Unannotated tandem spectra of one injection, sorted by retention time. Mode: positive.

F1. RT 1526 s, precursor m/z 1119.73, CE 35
INTENSE: [752.59 794.76 1008.81 1101.36]
MODERATE: [751.41 885.53 895.25 959.21]

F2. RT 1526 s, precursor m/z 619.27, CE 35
INTENSE: [575.17 601.21]
MODERATE: [452.20]
FAINT: [460.27]

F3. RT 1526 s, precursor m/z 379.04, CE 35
INTENSE: [310.96]
MODERATE: [310.02]

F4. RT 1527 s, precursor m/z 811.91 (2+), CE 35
INTENSE: [737.05]
MODERATE: [680.48]
FAINT: [666.21 666.90 681.48 722.85 723.58 728.18 737.99 788.26 788.95 793.74 794.53 802.17 1066.47 1164.60 1165.59 1166.54 1222.62]

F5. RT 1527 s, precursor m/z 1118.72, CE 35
INTENSE: [895.35 994.54 1058.78]
MODERATE: [539.13 667.97 742.42 893.53]
FAINT: [751.25]

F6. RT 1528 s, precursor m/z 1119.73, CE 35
INTENSE: [552.18 795.52 957.51]
MODERATE: [765.42 921.72 982.89 1023.50 1075.78]
FAINT: [1088.86]

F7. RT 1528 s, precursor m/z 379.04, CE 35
INTENSE: [310.92]
MODERATE: [309.92]

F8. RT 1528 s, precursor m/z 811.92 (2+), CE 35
INTENSE: [736.97]
MODERATE: [680.23 681.08 1165.56]
FAINT: [666.26 666.91 722.82 728.03 737.95 788.30 789.08 793.70 802.24 1066.52 1164.58 1166.57 1222.58]

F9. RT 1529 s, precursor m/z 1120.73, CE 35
INTENSE: [990.04 1093.70]
MODERATE: [609.19 653.87 760.12 778.13 810.93 813.14 877.96 879.71 932.54 964.49 994.77 1100.63]
FAINT: [312.27 321.40 451.25 490.32 578.50 602.43 642.27 721.47 782.09 815.52 822.34 853.36 868.54 892.85 894.24 930.68 958.60 992.74 1047.55 1063.34 1092.55 1102.10]

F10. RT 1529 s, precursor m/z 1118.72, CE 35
INTENSE: [938.22 987.45 989.07 1061.80]
MODERATE: [751.44 894.42 909.58 976.51]
FAINT: [682.78]

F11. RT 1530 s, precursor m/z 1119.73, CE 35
INTENSE: [830.32]
MODERATE: [656.44 693.67 752.45 902.74 942.99 988.88 1064.96 1091.31 1101.09]
FAINT: [760.59]

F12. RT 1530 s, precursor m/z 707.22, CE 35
INTENSE: [339.13 369.06]
MODERATE: [207.13]
FAINT: [321.15 351.02]

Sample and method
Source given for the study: Brassica oleracea var. capitata
Mass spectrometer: LTQ-FT (Thermo Fisher Scientific)
Sample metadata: organism: Brassica oleracea var. capitata; cultivar: YR Seisyun; tissue: leaf; treatment: 6t compost
Dataset: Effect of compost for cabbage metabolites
